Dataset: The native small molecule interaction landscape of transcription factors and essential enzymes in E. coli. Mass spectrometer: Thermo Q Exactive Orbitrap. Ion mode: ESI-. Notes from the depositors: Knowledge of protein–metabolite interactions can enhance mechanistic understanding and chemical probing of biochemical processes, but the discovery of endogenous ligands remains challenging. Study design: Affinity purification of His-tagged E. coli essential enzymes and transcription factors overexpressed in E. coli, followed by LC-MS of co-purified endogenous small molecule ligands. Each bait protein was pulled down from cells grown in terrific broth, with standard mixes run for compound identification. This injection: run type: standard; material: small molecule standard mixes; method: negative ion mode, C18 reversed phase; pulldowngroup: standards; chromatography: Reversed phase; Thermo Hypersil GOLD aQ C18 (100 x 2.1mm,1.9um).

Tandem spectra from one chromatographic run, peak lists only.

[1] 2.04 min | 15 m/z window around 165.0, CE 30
large [> 40 %]:
115.075 / 147.044
medium [10–40 %]:
72.992 / 119.049 / 159.065 / 160.841 / 162.838 / 165.055
small [≤ 10 %]:
102.987 / 104.985 / 116.078 / 116.927 / 118.965 / 130.982 / 132.980 / 136.931 / 138.928 / 142.924 / 148.048 / 154.946 / 160.069 / 163.839 / 164.836

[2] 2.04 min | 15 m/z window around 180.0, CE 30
large [> 40 %]:
118.965 / 146.960
medium [10–40 %]:
154.946
small [≤ 10 %]:
147.964 / 150.953 / 172.830 / 174.827 / 174.955

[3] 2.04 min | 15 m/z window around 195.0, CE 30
large [> 40 %]:
61.987 / 139.111 / 144.044 / 146.060 / 150.914 / 153.913 / 160.841 / 162.838 / 170.998
medium [10–40 %]:
57.033 / 59.013 / 84.486 / 94.979 / 102.947 / 107.036 / 131.036 / 135.044 / 144.865 / 147.063 / 152.556 / 160.976 / 164.835 / 166.909 / 168.925 / 170.936 / 172.886 / 172.933 / 178.932 / 181.000 / 183.102 / 190.052 / 194.905
small [≤ 10 %]:
58.371 / 64.969 / 110.060 / 135.262

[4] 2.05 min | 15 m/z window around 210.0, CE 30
large [> 40 %]:
170.999 / 180.965
medium [10–40 %]:
107.036 / 144.008 / 152.970 / 177.902 / 181.965 / 182.962 / 186.914 / 197.991 / 205.991 / 206.997
small [≤ 10 %]:
79.956 / 118.964 / 125.096 / 125.872 / 127.640 / 134.960 / 142.923 / 154.968 / 157.861 / 159.858 / 160.935 / 162.954 / 165.456 / 168.903 / 170.900 / 171.102 / 172.002 / 188.910 / 196.942 / 196.991 / 202.996 / 204.029 / 207.014 / 208.960

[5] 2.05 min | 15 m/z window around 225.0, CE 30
large [> 40 %]:
196.943
medium [10–40 %]:
178.932 / 198.938
small [≤ 10 %]:
51.250 / 53.897 / 59.012 / 91.935 / 94.979 / 118.965 / 123.684 / 136.554 / 138.964 / 150.937 / 168.948 / 170.943 / 177.902 / 180.928 / 182.954 / 184.876 / 184.949 / 185.874 / 194.904 / 197.943 / 200.936 / 201.007 / 202.887 / 219.845 / 221.842 / 224.938

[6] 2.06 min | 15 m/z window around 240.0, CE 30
large [> 40 %]:
116.927 / 150.914 / 194.905 / 194.927 / 196.943 / 214.913 / 215.023 / 236.002
medium [10–40 %]:
50.426 / 60.229 / 74.193 / 77.922 / 83.228 / 87.008 / 90.212 / 99.925 / 100.105 / 106.928 / 109.679 / 138.927 / 139.059 / 146.960 / 150.356 / 162.168 / 166.966 / 172.040 / 173.024 / 181.159 / 183.789 / 194.961 / 198.993 / 210.960 / 212.897 / 212.916 / 212.937 / 234.920

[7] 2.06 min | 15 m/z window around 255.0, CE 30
large [> 40 %]:
210.904 / 212.900 / 219.846 / 238.900
medium [10–40 %]:
79.956 / 91.756 / 102.987 / 104.983 / 120.961 / 132.978 / 146.960 / 148.956 / 174.955 / 221.843 / 222.924 / 255.233
small [≤ 10 %]:
56.217 / 63.138 / 73.461 / 84.663 / 99.925 / 130.982 / 151.709 / 158.132 / 166.935 / 204.951 / 211.904 / 226.906 / 232.947 / 240.894

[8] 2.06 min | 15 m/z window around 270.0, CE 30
large [> 40 %]:
146.960 / 174.955
medium [10–40 %]:
79.956 / 118.965 / 136.931 / 138.927 / 164.927 / 192.933 / 220.929 / 248.923
small [≤ 10 %]:
56.738 / 57.033 / 67.556 / 71.058 / 73.027 / 87.007 / 91.761 / 104.983 / 108.209 / 120.961 / 122.474 / 129.102 / 130.983 / 136.440 / 151.620 / 180.954 / 202.455

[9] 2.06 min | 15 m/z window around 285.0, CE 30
large [> 40 %]:
120.961 / 146.960 / 174.955
medium [10–40 %]:
118.965 / 130.982 / 148.956 / 158.978 / 194.930 / 220.928 / 283.264
small [≤ 10 %]:
53.113 / 53.604 / 55.818 / 73.749 / 75.676 / 80.790 / 97.639 / 104.632 / 104.756 / 123.357 / 132.165 / 132.980 / 136.931 / 194.011 / 224.515 / 226.877 / 227.365 / 250.920

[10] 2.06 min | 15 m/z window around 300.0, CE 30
large [> 40 %]:
146.960 / 174.955
medium [10–40 %]:
118.965
small [≤ 10 %]:
136.931 / 138.928 / 145.497 / 147.044 / 164.926 / 165.055 / 175.958 / 214.926 / 249.008 / 267.019 / 295.013

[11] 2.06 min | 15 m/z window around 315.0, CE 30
large [> 40 %]:
146.959 / 174.955 / 236.906 / 288.883 / 290.879
medium [10–40 %]:
51.853 / 61.554 / 62.816 / 69.572 / 78.832 / 87.007 / 87.193 / 97.477 / 106.837 / 106.844 / 174.582 / 264.901 / 272.869

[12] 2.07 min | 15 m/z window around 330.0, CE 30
large [> 40 %]:
78.831 / 97.499 / 146.960 / 242.410 / 255.853 / 269.752
medium [10–40 %]:
52.309 / 53.247 / 54.665

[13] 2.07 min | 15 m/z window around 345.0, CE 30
large [> 40 %]:
52.517 / 68.535 / 70.799 / 93.252 / 116.590 / 118.045 / 146.960 / 151.608 / 180.965 / 189.691 / 220.928 / 239.238 / 254.874 / 310.925

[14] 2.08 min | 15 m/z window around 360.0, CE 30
large [> 40 %]:
74.874 / 79.411 / 82.676 / 104.491 / 146.960 / 156.292 / 196.943 / 198.021 / 236.906 / 238.900 / 264.901 / 268.876 / 280.893 / 326.903
medium [10–40 %]:
57.566 / 62.040 / 80.732

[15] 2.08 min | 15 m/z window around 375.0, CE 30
large [> 40 %]:
50.842 / 62.812 / 75.852 / 76.102 / 83.916 / 91.755 / 146.960 / 156.494 / 174.957 / 196.925 / 222.928 / 242.119 / 298.448 / 332.054

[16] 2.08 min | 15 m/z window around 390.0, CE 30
large [> 40 %]:
138.190 / 146.960 / 174.955 / 182.772 / 220.203 / 368.856
medium [10–40 %]:
67.896 / 148.330

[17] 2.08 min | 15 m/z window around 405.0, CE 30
large [> 40 %]:
120.961 / 146.960 / 148.956 / 174.955
medium [10–40 %]:
52.726 / 59.087 / 68.964 / 70.085 / 75.932 / 83.922 / 98.092 / 130.982 / 222.923 / 262.757 / 278.914 / 358.578

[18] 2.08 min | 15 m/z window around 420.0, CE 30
large [> 40 %]:
146.960 / 174.955
medium [10–40 %]:
53.310 / 53.891 / 56.005 / 93.836 / 96.420 / 153.841 / 269.586 / 292.204 / 403.025

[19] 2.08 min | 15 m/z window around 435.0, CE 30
large [> 40 %]:
146.960 / 174.955 / 382.858
medium [10–40 %]:
66.512 / 76.888 / 91.762 / 107.626 / 112.095 / 136.931 / 140.695 / 150.930 / 264.899 / 363.475 / 364.848 / 387.345

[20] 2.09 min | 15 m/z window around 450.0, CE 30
large [> 40 %]:
100.776 / 121.579 / 146.960 / 163.203 / 174.956 / 260.358 / 319.683 / 425.219
medium [10–40 %]:
67.747 / 74.376 / 102.578 / 105.673

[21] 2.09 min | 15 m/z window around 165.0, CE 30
large [> 40 %]:
115.075 / 147.044
medium [10–40 %]:
72.992 / 116.927 / 119.049 / 159.065 / 160.841 / 162.838 / 165.055
small [≤ 10 %]:
68.994 / 102.987 / 116.078 / 118.965 / 130.982 / 132.981 / 136.931 / 138.928 / 148.047 / 154.946 / 160.069 / 163.839 / 164.835

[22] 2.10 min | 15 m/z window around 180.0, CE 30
large [> 40 %]:
118.965 / 146.960
medium [10–40 %]:
154.946
small [≤ 10 %]:
122.958 / 147.964 / 150.953 / 172.830 / 174.827 / 174.955

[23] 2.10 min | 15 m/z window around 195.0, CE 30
large [> 40 %]:
61.987 / 139.111 / 144.044 / 146.060 / 150.914 / 153.912 / 160.841 / 162.838 / 170.998 / 183.101
medium [10–40 %]:
57.033 / 73.473 / 79.956 / 88.949 / 102.947 / 107.036 / 115.815 / 128.050 / 131.036 / 135.044 / 147.064 / 160.976 / 163.003 / 164.835 / 166.909 / 168.925 / 168.962 / 170.936 / 172.885 / 180.999 / 190.051 / 194.905

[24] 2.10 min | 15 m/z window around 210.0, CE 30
large [> 40 %]:
170.998 / 180.965
medium [10–40 %]:
107.036 / 142.923 / 144.008 / 177.902 / 181.965 / 182.962 / 186.913 / 197.991 / 202.995 / 206.998
small [≤ 10 %]:
75.007 / 79.956 / 83.715 / 87.008 / 89.969 / 118.964 / 122.511 / 134.959 / 143.049 / 152.969 / 153.970 / 157.861 / 160.935 / 162.954 / 168.902 / 171.101 / 172.002 / 172.994 / 188.910 / 196.990 / 204.029 / 205.990 / 207.014 / 208.961

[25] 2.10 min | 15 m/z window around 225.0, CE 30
large [> 40 %]:
196.943
medium [10–40 %]:
170.944 / 178.932 / 184.876 / 198.939 / 202.887 / 224.938
small [≤ 10 %]:
51.622 / 58.232 / 59.012 / 79.103 / 91.755 / 93.385 / 94.980 / 100.769 / 152.932 / 168.948 / 180.927 / 182.953 / 184.950 / 197.943 / 200.935 / 201.007 / 201.164 / 214.915

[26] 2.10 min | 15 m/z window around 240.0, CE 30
large [> 40 %]:
116.927 / 150.915 / 194.927 / 196.942 / 212.917 / 212.937
medium [10–40 %]:
53.741 / 59.012 / 62.200 / 65.354 / 65.374 / 71.973 / 79.956 / 87.007 / 99.458 / 99.924 / 116.920 / 117.866 / 144.366 / 146.960 / 146.985 / 153.913 / 168.925 / 172.041 / 173.023 / 194.905 / 195.927 / 210.958 / 213.936 / 214.914 / 215.024 / 228.871 / 232.114 / 234.921 / 236.985

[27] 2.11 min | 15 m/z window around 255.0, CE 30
large [> 40 %]:
146.960 / 210.904 / 212.900 / 238.899 / 255.233
medium [10–40 %]:
102.987 / 118.554 / 118.965 / 120.961 / 130.983 / 148.956 / 174.955 / 192.934 / 219.845 / 220.929 / 221.843 / 222.924 / 227.740 / 228.870 / 232.947 / 237.994 / 239.901 / 240.896
small [≤ 10 %]:
53.199 / 57.947 / 58.063 / 64.170 / 97.140 / 103.989 / 132.978

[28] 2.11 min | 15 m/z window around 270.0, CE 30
large [> 40 %]:
146.960 / 174.955
medium [10–40 %]:
104.983 / 118.965 / 136.931 / 138.927 / 164.926 / 192.933 / 220.929 / 248.924
small [≤ 10 %]:
53.038 / 57.435 / 59.012 / 72.512 / 79.956 / 81.365 / 110.933 / 130.983 / 132.978 / 144.683

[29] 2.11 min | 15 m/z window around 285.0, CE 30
large [> 40 %]:
146.960 / 174.955
medium [10–40 %]:
118.965 / 120.961 / 130.982 / 136.931 / 148.956 / 158.977
small [≤ 10 %]:
52.087 / 52.878 / 64.811 / 102.987 / 119.358 / 122.138 / 125.831 / 165.055 / 198.956 / 278.916 / 282.082 / 283.266

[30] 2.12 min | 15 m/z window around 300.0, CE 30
large [> 40 %]:
146.960 / 174.955
medium [10–40 %]:
118.965
small [≤ 10 %]:
91.756 / 119.049 / 136.932 / 147.044 / 147.964 / 164.926 / 165.055 / 214.926 / 249.009 / 267.019 / 295.011

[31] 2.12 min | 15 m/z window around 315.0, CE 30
large [> 40 %]:
146.960 / 174.955 / 290.878
medium [10–40 %]:
56.983 / 72.253 / 87.008 / 94.622 / 102.947 / 105.375 / 109.055 / 118.965 / 160.246 / 180.966 / 288.881

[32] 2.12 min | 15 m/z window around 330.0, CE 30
large [> 40 %]:
62.278 / 118.965 / 146.960 / 272.870
medium [10–40 %]:
51.150 / 88.448 / 89.805 / 93.778 / 96.462 / 154.776 / 200.494 / 297.731

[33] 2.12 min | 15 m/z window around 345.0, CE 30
large [> 40 %]:
78.777 / 99.754 / 180.965 / 203.892 / 310.923
medium [10–40 %]:
70.908 / 176.298

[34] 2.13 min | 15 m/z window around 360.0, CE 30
large [> 40 %]:
91.762 / 101.939 / 146.960 / 196.943 / 236.906 / 252.626 / 264.901 / 266.407 / 280.896 / 307.127 / 308.891 / 326.902
medium [10–40 %]:
51.553 / 52.407 / 65.415 / 69.100 / 69.879 / 76.170 / 82.399 / 100.524 / 100.841 / 111.492

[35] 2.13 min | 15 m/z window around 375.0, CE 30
large [> 40 %]:
53.073 / 62.986 / 88.513 / 91.762 / 116.644 / 120.119 / 121.627 / 146.960 / 148.956 / 193.755 / 212.806 / 264.900 / 293.264 / 307.010 / 353.510

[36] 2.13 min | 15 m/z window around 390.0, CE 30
large [> 40 %]:
56.952 / 61.986 / 79.669 / 146.960 / 161.286 / 164.927 / 174.955 / 189.863 / 303.974 / 330.879
medium [10–40 %]:
54.209 / 54.408 / 60.454 / 62.299 / 64.088 / 75.721

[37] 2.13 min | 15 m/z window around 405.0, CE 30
large [> 40 %]:
120.961 / 146.960 / 148.955 / 174.955
medium [10–40 %]:
51.398 / 66.486 / 71.808 / 72.944 / 76.432 / 100.449 / 128.469 / 132.587 / 136.932 / 209.319 / 233.123 / 250.919 / 304.006

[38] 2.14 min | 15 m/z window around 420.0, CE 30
large [> 40 %]:
91.756 / 146.960 / 164.926 / 174.955
medium [10–40 %]:
50.968 / 57.377 / 58.599 / 64.519 / 67.370 / 90.306 / 130.982

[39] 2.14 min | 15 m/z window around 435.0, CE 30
large [> 40 %]:
146.960 / 174.955 / 382.858
medium [10–40 %]:
57.780 / 61.639 / 63.937 / 77.922 / 79.439 / 82.202 / 82.937 / 108.422 / 127.828 / 162.423 / 163.341 / 244.405 / 359.287 / 400.869

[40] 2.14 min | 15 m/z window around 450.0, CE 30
large [> 40 %]:
67.994 / 77.099 / 79.442 / 81.171 / 85.292 / 119.807 / 136.541 / 146.960 / 174.955 / 258.348 / 326.848 / 411.682 / 440.011
medium [10–40 %]:
53.710
